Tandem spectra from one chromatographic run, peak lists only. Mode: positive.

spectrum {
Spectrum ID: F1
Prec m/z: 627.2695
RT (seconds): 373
M/Z        Rel. Int.
179.065    41
227.127    117
231.058    49
245.071    69
437.203    41
439.163    128
457.174    79
457.995    42
476.997    43
542.016    90
559.024    52
560.023    65
623.042    51
624.034    1000
624.313    76
625.042    164
625.325    79
627.269    230
}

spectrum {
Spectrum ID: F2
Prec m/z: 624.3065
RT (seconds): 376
M/Z        Rel. Int.
331.953    13
393.971    23
413.977    13
415.974    15
455.987    18
475.993    19
477.989    39
540.006    106
541.006    13
558.017    29
622.029    1000
}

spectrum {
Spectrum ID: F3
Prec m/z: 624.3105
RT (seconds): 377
M/Z        Rel. Int.
331.957    12
393.971    25
413.979    16
415.974    15
455.987    20
475.994    26
477.989    46
540.006    118
541.007    13
558.017    40
622.029    1000
}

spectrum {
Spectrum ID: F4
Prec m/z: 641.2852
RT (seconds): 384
M/Z        Rel. Int.
153.090    63
227.058    118
227.128    627
228.131    82
245.070    185
263.083    221
301.097    92
397.169    56
415.161    124
437.191    368
438.193    82
453.179    1000
454.184    208
471.190    440
472.199    64
639.330    72
639.373    53
641.282    935
}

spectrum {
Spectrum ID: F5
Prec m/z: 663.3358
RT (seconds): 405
M/Z        Rel. Int.
227.125    32
249.111    166
337.126    31
437.209    61
438.220    44
475.224    109
476.228    49
622.025    34
660.381    28
661.387    57
663.335    1000
}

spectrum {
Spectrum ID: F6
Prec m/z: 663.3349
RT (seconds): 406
M/Z        Rel. Int.
249.110    221
335.216    64
437.208    141
475.233    133
476.240    74
622.034    191
661.318    53
661.387    206
663.335    1000
}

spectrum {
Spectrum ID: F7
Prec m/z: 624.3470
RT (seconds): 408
M/Z        Rel. Int.
331.954    12
393.971    23
413.977    15
415.973    16
455.987    20
475.994    23
477.988    39
540.006    106
541.008    11
558.016    34
622.029    1000
}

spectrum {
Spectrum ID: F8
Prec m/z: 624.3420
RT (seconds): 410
M/Z        Rel. Int.
331.954    14
393.971    24
413.977    15
415.973    15
455.987    20
475.993    20
477.989    41
540.006    117
541.009    14
558.016    34
622.029    1000
}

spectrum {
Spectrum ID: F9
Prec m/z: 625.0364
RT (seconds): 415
M/Z        Rel. Int.
331.954    13
351.960    11
393.970    21
413.977    16
415.972    16
455.988    22
475.994    21
477.990    39
540.006    115
541.008    14
558.017    39
622.029    1000
623.030    179
}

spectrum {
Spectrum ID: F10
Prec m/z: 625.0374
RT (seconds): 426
M/Z        Rel. Int.
331.954    13
393.972    26
413.977    18
415.973    15
455.987    20
475.995    20
477.990    47
540.006    104
541.008    16
558.015    32
622.029    1000
623.031    189
}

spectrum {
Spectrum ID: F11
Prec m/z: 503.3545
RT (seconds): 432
M/Z        Rel. Int.
81.068     30
227.131    37
245.147    27
313.215    230
315.214    29
501.287    27
503.354    1000
}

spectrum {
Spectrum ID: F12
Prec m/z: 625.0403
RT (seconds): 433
M/Z        Rel. Int.
331.954    16
393.971    25
413.976    16
415.973    14
455.987    20
475.996    25
477.990    45
540.006    114
541.007    18
558.018    36
622.028    1000
623.031    169
}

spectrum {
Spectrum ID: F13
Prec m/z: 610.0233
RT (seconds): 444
M/Z        Rel. Int.
89.059     73
121.065    34
133.087    58
144.075    39
177.109    34
200.956    44
247.206    58
321.202    33
407.205    57
495.259    49
566.338    70
566.656    48
607.383    60
608.355    65
610.023    1000
}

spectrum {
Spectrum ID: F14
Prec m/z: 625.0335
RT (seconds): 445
M/Z        Rel. Int.
331.954    16
393.971    21
413.977    16
415.973    16
455.988    21
475.995    25
477.990    43
540.006    115
541.007    16
558.016    35
622.029    1000
623.032    164
625.033    10
}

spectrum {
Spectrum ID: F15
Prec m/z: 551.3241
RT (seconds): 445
M/Z        Rel. Int.
131.083    41
133.085    56
177.111    54
191.107    42
193.123    67
221.115    45
397.148    43
408.205    44
452.238    44
548.334    76
548.371    114
549.320    144
549.651    133
551.322    1000
}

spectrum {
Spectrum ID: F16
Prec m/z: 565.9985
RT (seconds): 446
M/Z        Rel. Int.
89.058     42
133.085    45
149.100    38
221.137    48
393.221    68
563.342    168
563.995    83
564.352    118
565.994    1000
}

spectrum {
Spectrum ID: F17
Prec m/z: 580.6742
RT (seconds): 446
M/Z        Rel. Int.
105.069    58
122.072    40
129.090    41
333.204    41
451.231    86
577.331    70
578.294    58
578.360    43
578.661    87
578.992    48
580.673    1000
}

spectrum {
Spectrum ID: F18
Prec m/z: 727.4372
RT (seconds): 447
M/Z        Rel. Int.
133.083    20
155.107    22
171.101    20
227.130    53
228.132    19
247.200    23
291.232    28
381.219    21
397.225    24
452.234    21
525.311    19
567.311    20
724.430    37
724.488    35
725.364    30
725.426    55
727.434    1000
}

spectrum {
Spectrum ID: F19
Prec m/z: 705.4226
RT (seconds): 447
M/Z        Rel. Int.
89.064     19
121.067    26
133.085    34
227.125    36
247.208    40
644.018    36
684.062    19
702.408    31
703.404    49
703.473    23
705.422    1000
}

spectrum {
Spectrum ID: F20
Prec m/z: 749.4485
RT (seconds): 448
M/Z        Rel. Int.
89.059     36
133.086    41
227.126    56
291.223    46
333.218    36
731.389    38
747.439    96
749.447    1000
}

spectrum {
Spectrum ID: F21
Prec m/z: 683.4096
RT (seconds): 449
M/Z        Rel. Int.
125.096    28
161.133    33
227.128    38
680.416    62
681.425    111
683.409    1000
}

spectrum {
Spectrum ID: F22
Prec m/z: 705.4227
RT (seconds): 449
M/Z        Rel. Int.
89.061     35
187.112    33
189.113    43
227.130    47
247.207    53
489.323    35
639.382    46
641.372    32
644.012    89
702.420    54
703.420    58
703.466    54
705.421    1000
}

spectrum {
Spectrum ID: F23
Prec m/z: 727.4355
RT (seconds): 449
M/Z        Rel. Int.
133.085    116
139.074    54
177.114    47
226.952    47
320.881    49
724.465    52
725.431    120
727.434    1000
}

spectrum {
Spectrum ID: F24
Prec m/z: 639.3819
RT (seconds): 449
M/Z        Rel. Int.
133.085    43
291.230    33
311.289    39
581.339    42
636.374    38
636.453    54
637.358    107
637.412    77
639.380    1000
}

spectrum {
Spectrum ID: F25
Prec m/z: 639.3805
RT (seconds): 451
M/Z        Rel. Int.
128.954    71
133.100    68
227.128    69
249.141    51
267.128    80
267.174    54
271.089    53
449.254    106
637.360    139
639.382    1000
}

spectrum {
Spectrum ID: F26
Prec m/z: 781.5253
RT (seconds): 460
M/Z        Rel. Int.
140.068    26
365.201    31
778.400    26
778.468    60
779.423    82
781.528    1000
}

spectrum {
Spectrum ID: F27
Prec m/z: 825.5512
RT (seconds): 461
M/Z        Rel. Int.
822.459    28
822.515    43
823.492    43
825.557    1000
}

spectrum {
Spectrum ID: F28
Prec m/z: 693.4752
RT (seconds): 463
M/Z        Rel. Int.
659.315    9
691.391    20
691.441    12
693.476    1000
}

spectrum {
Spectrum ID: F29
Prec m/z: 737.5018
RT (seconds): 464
M/Z        Rel. Int.
734.433    24
735.427    102
737.501    1000
}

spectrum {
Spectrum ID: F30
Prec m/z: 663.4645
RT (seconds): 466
M/Z        Rel. Int.
125.096    18
200.952    19
455.350    18
660.452    20
661.313    19
661.380    59
661.433    53
663.463    1000
}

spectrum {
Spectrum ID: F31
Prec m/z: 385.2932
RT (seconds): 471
M/Z        Rel. Int.
324.326    208
325.331    52
385.293    1000
}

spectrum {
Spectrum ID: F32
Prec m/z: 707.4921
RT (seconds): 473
M/Z        Rel. Int.
689.430    29
705.411    51
707.492    1000
}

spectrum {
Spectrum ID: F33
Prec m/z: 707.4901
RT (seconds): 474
M/Z        Rel. Int.
227.127    69
247.207    54
644.019    49
705.379    75
705.413    99
707.491    1000
}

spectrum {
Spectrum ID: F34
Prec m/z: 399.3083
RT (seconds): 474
M/Z        Rel. Int.
133.975    56
311.298    203
312.298    48
399.308    1000
}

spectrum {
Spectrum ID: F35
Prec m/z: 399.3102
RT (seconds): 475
M/Z        Rel. Int.
311.298    197
312.300    46
399.308    1000
}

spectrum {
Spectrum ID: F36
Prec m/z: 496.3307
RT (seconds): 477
M/Z        Rel. Int.
90.974     76
124.045    49
493.352    146
494.356    53
496.329    1000
}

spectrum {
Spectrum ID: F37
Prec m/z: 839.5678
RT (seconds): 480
M/Z        Rel. Int.
184.075    21
226.954    24
351.218    23
837.518    37
839.570    1000
}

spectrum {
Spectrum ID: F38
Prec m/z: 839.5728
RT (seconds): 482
M/Z        Rel. Int.
226.953    28
836.532    35
837.521    70
839.570    1000
}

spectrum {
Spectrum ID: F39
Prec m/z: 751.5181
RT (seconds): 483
M/Z        Rel. Int.
171.104    11
709.465    6
748.454    10
749.422    21
749.520    9
751.519    1000
}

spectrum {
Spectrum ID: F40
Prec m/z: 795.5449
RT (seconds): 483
M/Z        Rel. Int.
179.108    15
792.471    36
793.413    15
793.473    25
795.545    1000
}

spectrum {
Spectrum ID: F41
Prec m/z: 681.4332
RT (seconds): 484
M/Z        Rel. Int.
213.108    51
495.335    59
678.418    78
678.483    179
679.422    287
679.477    137
681.431    1000
}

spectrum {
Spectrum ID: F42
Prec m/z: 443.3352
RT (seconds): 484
M/Z        Rel. Int.
105.071    46
179.105    52
443.336    1000
}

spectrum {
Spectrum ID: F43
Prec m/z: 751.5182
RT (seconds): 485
M/Z        Rel. Int.
226.955    13
227.130    20
748.472    12
749.432    42
751.520    1000
}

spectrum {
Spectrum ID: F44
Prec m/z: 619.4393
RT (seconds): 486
M/Z        Rel. Int.
269.936    35
289.944    41
291.941    34
329.959    35
331.954    90
351.960    58
353.955    49
393.971    162
413.977    97
415.972    105
455.988    129
457.983    45
475.994    165
477.990    339
540.006    730
541.008    74
558.016    248
619.439    1000
}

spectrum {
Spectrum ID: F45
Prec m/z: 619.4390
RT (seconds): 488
M/Z        Rel. Int.
287.948    43
289.944    64
331.952    107
333.948    46
351.961    65
353.956    48
393.972    167
413.977    146
415.972    164
455.987    182
457.981    52
475.995    178
477.990    323
478.985    49
540.006    976
541.006    97
558.017    262
619.439    1000
}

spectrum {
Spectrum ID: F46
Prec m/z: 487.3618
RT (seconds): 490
M/Z        Rel. Int.
263.048    28
305.157    9
319.110    69
320.112    14
375.173    100
376.175    26
431.235    9
487.361    1000
}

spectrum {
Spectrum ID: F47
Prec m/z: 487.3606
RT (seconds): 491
M/Z        Rel. Int.
263.047    49
264.050    12
305.157    8
319.109    115
320.114    15
375.172    132
376.174    51
431.235    17
432.238    6
487.361    1000
}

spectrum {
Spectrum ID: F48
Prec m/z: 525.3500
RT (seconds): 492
M/Z        Rel. Int.
133.087    26
327.200    27
375.174    32
522.599    118
523.322    44
525.349    1000
}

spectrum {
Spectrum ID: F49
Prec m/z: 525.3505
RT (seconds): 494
M/Z        Rel. Int.
191.179    29
283.268    26
327.212    31
375.178    32
522.340    28
522.596    96
523.600    72
525.350    1000
}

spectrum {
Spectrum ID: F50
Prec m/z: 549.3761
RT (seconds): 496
M/Z        Rel. Int.
431.239    61
509.280    311
510.285    83
546.366    65
546.405    115
547.361    283
549.373    1000
}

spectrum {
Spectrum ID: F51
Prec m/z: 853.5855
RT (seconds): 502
M/Z        Rel. Int.
183.105    39
849.515    55
850.563    42
851.472    59
851.524    116
853.583    1000
}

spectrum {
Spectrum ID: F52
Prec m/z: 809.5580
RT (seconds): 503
M/Z        Rel. Int.
216.924    21
807.452    33
807.507    52
809.560    1000
}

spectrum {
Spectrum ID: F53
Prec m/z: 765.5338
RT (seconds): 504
M/Z        Rel. Int.
227.124    14
251.127    14
762.477    16
763.420    27
763.488    39
765.533    1000
}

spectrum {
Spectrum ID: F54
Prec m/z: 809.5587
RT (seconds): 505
M/Z        Rel. Int.
99.077     40
184.075    60
806.485    56
807.508    100
809.558    1000
}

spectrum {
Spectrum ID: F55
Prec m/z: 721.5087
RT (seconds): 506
M/Z        Rel. Int.
719.439    59
721.508    1000
}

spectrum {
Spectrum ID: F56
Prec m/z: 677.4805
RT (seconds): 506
M/Z        Rel. Int.
200.952    15
469.337    13
674.448    18
675.370    14
675.445    21
677.481    1000
}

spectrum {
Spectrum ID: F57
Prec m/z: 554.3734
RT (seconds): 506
M/Z        Rel. Int.
117.071    20
125.097    19
181.081    25
550.641    17
551.386    25
551.633    224
552.352    21
552.394    24
552.635    57
554.371    1000
}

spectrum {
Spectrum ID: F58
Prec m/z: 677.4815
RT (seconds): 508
M/Z        Rel. Int.
119.086    13
128.955    11
181.085    17
200.955    18
216.922    11
675.423    36
677.481    1000
}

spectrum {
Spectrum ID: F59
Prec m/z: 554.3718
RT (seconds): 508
M/Z        Rel. Int.
550.621    30
551.388    36
551.632    236
552.393    14
552.642    61
554.373    1000
}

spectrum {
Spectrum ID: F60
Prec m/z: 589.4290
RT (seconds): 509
M/Z        Rel. Int.
121.108    6
145.103    8
200.954    7
393.211    9
393.359    8
411.364    196
412.364    46
429.375    10
519.260    10
554.370    8
558.012    9
587.046    7
587.547    27
589.430    1000
}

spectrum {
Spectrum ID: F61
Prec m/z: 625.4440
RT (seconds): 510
M/Z        Rel. Int.
331.954    18
351.961    12
393.971    27
413.979    18
415.972    18
455.988    22
475.995    25
477.990    47
478.989    10
540.006    120
541.010    20
558.016    38
622.029    1000
623.031    243
}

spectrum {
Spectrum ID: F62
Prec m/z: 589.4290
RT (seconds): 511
M/Z        Rel. Int.
157.100    11
237.113    10
317.174    9
367.331    9
411.363    150
412.363    46
558.013    15
587.374    11
587.538    38
587.601    9
589.429    1000
}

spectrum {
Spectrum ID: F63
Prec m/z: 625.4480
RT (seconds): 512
M/Z        Rel. Int.
331.954    15
393.972    21
413.978    16
415.972    16
455.990    26
475.993    25
477.990    44
540.006    114
541.011    24
558.017    36
622.029    1000
623.032    242
}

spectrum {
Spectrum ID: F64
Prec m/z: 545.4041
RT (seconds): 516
M/Z        Rel. Int.
368.236    38
545.403    1000
}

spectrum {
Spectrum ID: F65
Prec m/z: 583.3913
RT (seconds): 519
M/Z        Rel. Int.
200.951    45
521.381    37
558.012    69
581.287    32
581.353    44
583.392    1000
}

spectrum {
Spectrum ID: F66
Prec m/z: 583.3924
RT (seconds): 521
M/Z        Rel. Int.
140.067    16
370.206    15
558.019    39
581.383    45
583.392    1000
}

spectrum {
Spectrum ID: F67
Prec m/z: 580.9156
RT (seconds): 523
M/Z        Rel. Int.
137.060    974
163.071    726
258.892    673
283.260    726
313.271    752
578.392    911
578.656    1000
579.414    823
}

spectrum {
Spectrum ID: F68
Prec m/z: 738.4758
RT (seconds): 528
M/Z        Rel. Int.
177.092    55
453.226    61
735.477    137
736.516    51
738.476    1000
}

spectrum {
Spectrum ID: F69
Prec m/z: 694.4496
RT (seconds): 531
M/Z        Rel. Int.
179.109    43
311.299    42
575.422    31
691.393    34
691.453    69
691.499    92
692.499    47
694.447    1000
}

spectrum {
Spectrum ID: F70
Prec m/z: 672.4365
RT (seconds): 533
M/Z        Rel. Int.
109.102    61
200.952    39
213.114    36
223.094    39
283.258    48
669.447    71
670.442    36
672.434    1000
}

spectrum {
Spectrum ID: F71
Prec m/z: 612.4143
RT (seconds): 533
M/Z        Rel. Int.
149.095    28
283.263    76
311.295    31
609.394    47
610.403    37
610.576    46
612.414    1000
}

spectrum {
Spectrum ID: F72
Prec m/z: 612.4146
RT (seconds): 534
M/Z        Rel. Int.
95.086     23
135.117    18
149.134    17
181.083    21
283.270    54
317.173    45
389.252    21
609.405    30
610.569    19
612.413    1000
}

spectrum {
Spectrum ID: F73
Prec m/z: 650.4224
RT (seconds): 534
M/Z        Rel. Int.
121.101    43
378.919    47
647.467    722
648.475    324
650.423    1000
}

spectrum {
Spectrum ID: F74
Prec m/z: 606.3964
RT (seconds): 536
M/Z        Rel. Int.
200.951    53
209.072    45
283.267    67
403.227    45
603.368    52
603.444    681
604.385    59
604.445    227
606.397    1000
}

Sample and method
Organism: Homo sapiens
MS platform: maXis
Preparation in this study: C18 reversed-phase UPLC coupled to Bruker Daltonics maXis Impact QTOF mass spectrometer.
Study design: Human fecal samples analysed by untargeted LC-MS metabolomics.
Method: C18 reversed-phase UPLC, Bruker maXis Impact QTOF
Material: feces
Dataset: ONR - Human- QTOF
